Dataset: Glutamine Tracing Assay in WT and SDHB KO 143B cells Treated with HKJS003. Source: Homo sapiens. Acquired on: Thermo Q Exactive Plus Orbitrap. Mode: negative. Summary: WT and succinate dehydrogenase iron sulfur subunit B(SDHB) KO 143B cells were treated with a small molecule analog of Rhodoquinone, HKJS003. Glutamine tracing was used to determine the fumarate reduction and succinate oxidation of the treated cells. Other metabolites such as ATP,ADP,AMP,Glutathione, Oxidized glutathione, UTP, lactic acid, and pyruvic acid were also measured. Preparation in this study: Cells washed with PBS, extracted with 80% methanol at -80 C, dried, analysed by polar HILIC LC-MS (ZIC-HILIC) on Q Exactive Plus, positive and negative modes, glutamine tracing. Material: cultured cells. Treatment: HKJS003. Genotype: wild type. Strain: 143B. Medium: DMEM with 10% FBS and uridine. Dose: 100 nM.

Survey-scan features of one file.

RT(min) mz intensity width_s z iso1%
9.92 508.980 5.5e5 14 1 32
9.92 527.958 9.9e5 13 1 30
9.97 184.001 6.1e5 14 - -
9.97 282.021 5.7e5 10 2 19
9.97 565.049 2.2e7 13 1 19
9.99 157.123 3.2e6 12 - -
9.99 402.995 1.3e6 14 1 10
10.04 78.958 4.5e6 7 - -
10.06 189.051 5.6e5 14 - -
10.09 106.040 9.3e6 12 - -
10.09 136.051 8.3e5 10 - -
10.11 107.035 4.6e6 14 - -
10.16 157.123 3.1e6 14 - -
10.21 357.000 9.5e5 12 1 8
10.21 519.053 6.5e5 8 1 15
10.23 259.023 8.4e6 10 1 7
10.23 358.948 1.2e6 12 1 13
10.26 78.958 3.1e6 12 - -
10.26 303.084 1.7e6 11 1 13
10.30 131.035 1.7e6 15 1 5
10.30 91.029 1.1e6 57 - -
10.30 136.051 1.0e6 17 - -
10.30 90.008 6.5e5 13 - -
10.33 134.048 1.4e6 73 - -
10.33 274.873 5.9e5 53 - -
10.35 184.985 8.6e5 26 - -
10.50 168.980 5.8e5 13 - -
10.55 116.927 4.2e6 57 - -
10.55 194.905 3.1e6 39 - -
10.57 195.905 5.4e5 35 - -
10.59 106.040 9.5e6 33 - -
10.79 157.123 3.0e6 7 - -
10.79 617.160 1.4e6 10 1 40
10.79 622.176 1.3e6 10 1 45
10.79 621.179 1.1e6 10 - -
10.79 611.146 5.5e5 10 1 63
10.81 616.163 1.5e6 10 - -
10.81 247.057 6.9e5 12 1 8
10.84 96.959 8.6e6 7 - -
10.86 136.051 9.2e5 26 - -
10.89 275.018 7.2e5 19 1 10
10.91 96.959 1.2e7 7 - -
10.91 194.927 2.0e6 7 - -
10.91 196.885 7.6e5 9 - -
10.91 504.931 5.9e5 15 1 25
10.91 482.962 3.1e6 13 1 11
10.98 116.927 3.1e6 7 - -
11.03 196.036 4.5e6 38 1 3
11.03 157.123 3.1e6 29 - -
11.03 178.025 1.1e6 13 - -
11.03 111.008 9.6e5 20 1 10
11.03 173.008 9.1e5 13 1 11
11.03 133.032 7.9e5 13 - -
11.03 129.018 5.6e5 13 1 12
11.06 191.019 8.5e6 31 1 9
11.06 195.033 4.6e6 25 - -
11.06 194.029 3.0e6 32 - -
11.06 115.021 7.9e5 17 - -
11.13 338.989 5.6e6 17 1 7
11.20 78.958 1.2e6 29 - -
11.32 136.051 7.9e5 25 - -
11.47 157.123 3.2e6 9 - -
11.61 157.122 3.0e6 9 - -
11.66 375.038 5.7e5 38 - -
11.71 78.958 9.3e5 137 - -
11.71 136.051 7.7e5 7 - -
11.86 579.028 7.7e5 12 1 18
11.90 136.051 7.3e5 15 - -
11.95 157.123 3.3e6 13 - -
12.10 106.040 7.7e6 23 - -
12.19 272.884 7.0e5 62 - -
12.22 136.051 1.1e6 15 1 6
12.24 122.035 1.5e6 33 1 5
12.41 157.123 3.2e6 43 - -
12.41 145.097 2.3e6 19 1 7
12.48 136.051 7.3e5 7 - -
12.51 320.063 5.9e6 10 1 12
12.51 240.051 5.6e5 10 1 10
12.51 325.080 5.3e5 10 - -
12.51 302.052 2.7e6 10 1 11
12.70 153.066 1.1e6 23 1 9
12.87 106.040 8.9e6 24 - -
12.89 136.051 8.6e5 12 - -
12.91 173.104 3.6e6 22 1 7
12.94 131.081 6.7e5 20 - -
12.99 157.123 3.3e6 35 - -
13.03 136.051 1.0e6 9 - -
13.28 136.051 7.6e5 4 - -
13.37 106.040 7.1e6 12 - -
13.44 157.123 3.1e6 12 - -
13.44 91.029 1.4e6 167 - -
13.44 136.051 1.2e6 12 1 8
13.59 122.035 1.2e6 29 - -
13.59 136.051 9.4e5 7 - -
13.71 106.040 9.6e6 16 - -
13.86 136.051 7.0e5 6 - -
13.95 157.123 3.3e6 26 - -
14.07 106.040 8.0e6 15 - -
14.19 136.051 9.6e5 16 - -
14.29 136.051 1.3e6 6 - -
14.41 132.056 2.8e6 110 - -
14.51 136.051 1.2e6 6 - -
14.56 157.123 3.4e6 15 - -
14.61 136.051 8.6e5 6 - -
14.68 157.123 3.4e6 7 - -
14.70 106.040 9.6e6 9 - -
14.73 136.051 1.3e6 7 - -
14.87 136.051 1.3e6 10 - -
14.92 106.040 1.1e7 9 - -
14.94 157.123 3.4e6 12 - -
15.11 122.035 1.9e6 61 - -
15.11 136.051 1.4e6 13 - -
15.14 106.040 1.2e7 29 - -
15.14 132.056 2.9e6 57 - -
15.19 136.051 1.3e6 7 - -
15.33 136.051 1.3e6 12 - -
15.60 106.040 1.2e7 13 - -
15.60 136.051 1.4e6 12 - -
15.74 106.040 1.3e7 15 - -
15.74 122.035 2.1e6 44 - -
15.74 136.051 1.5e6 9 - -
15.91 157.123 3.6e6 26 - -
15.91 136.051 1.4e6 4 - -
16.01 157.123 3.7e6 16 - -
16.13 106.040 1.6e7 10 1 5
16.13 107.035 6.8e6 80 1 4
16.13 109.040 4.9e6 80 1 6
16.13 83.024 3.5e6 80 - -
16.13 132.056 3.4e6 48 1 8
16.13 145.051 3.0e6 80 1 8
16.13 122.035 2.7e6 26 - -
16.13 148.051 2.3e6 80 1 8
16.13 131.035 2.2e6 80 1 7
16.13 91.029 2.1e6 80 1 5
16.13 134.035 1.9e6 80 1 8
16.13 136.051 1.9e6 16 1 7
16.13 92.024 1.6e6 80 - -
16.13 163.062 1.6e6 80 1 8
16.13 107.024 1.3e6 22 - -
16.13 121.051 1.3e6 80 1 6
16.13 82.029 1.3e6 80 - -
16.13 120.056 1.3e6 80 1 9
16.13 118.040 1.3e6 80 1 9
16.13 157.051 1.3e6 80 1 9
16.13 175.062 1.3e6 78 - -
16.13 159.067 1.2e6 80 1 8
16.13 108.019 1.2e6 80 - -
16.13 130.040 1.2e6 80 1 7
16.13 171.067 1.1e6 80 1 11
16.13 124.051 1.1e6 80 - -
16.13 121.040 1.1e6 80 1 8
16.13 105.045 1.0e6 80 - -
16.13 93.008 9.5e5 80 - -
16.13 162.066 8.9e5 80 1 9
16.13 90.009 8.6e5 80 - -
16.13 147.067 8.2e5 80 - -
16.13 125.035 8.1e5 80 - -
16.13 189.078 8.0e5 80 1 9
16.13 149.046 8.0e5 80 - -
16.13 161.046 7.7e5 78 - -
16.13 187.062 7.6e5 80 1 10
16.13 160.051 7.5e5 80 - -
16.13 119.024 7.3e5 48 - -
16.13 186.078 7.3e5 118 - -
16.13 172.062 6.9e5 80 - -
16.13 202.073 6.6e5 78 - -
16.13 164.046 6.5e5 80 - -
16.13 173.046 6.0e5 80 - -
16.13 146.035 6.0e5 80 - -
16.13 177.077 5.8e5 80 - -
16.13 116.024 5.7e5 48 - -
16.15 110.035 7.9e5 80 - -
16.15 137.035 7.7e5 80 - -
16.15 152.046 5.3e5 80 - -
16.25 106.040 1.4e7 6 - -
16.25 136.051 1.8e6 4 - -
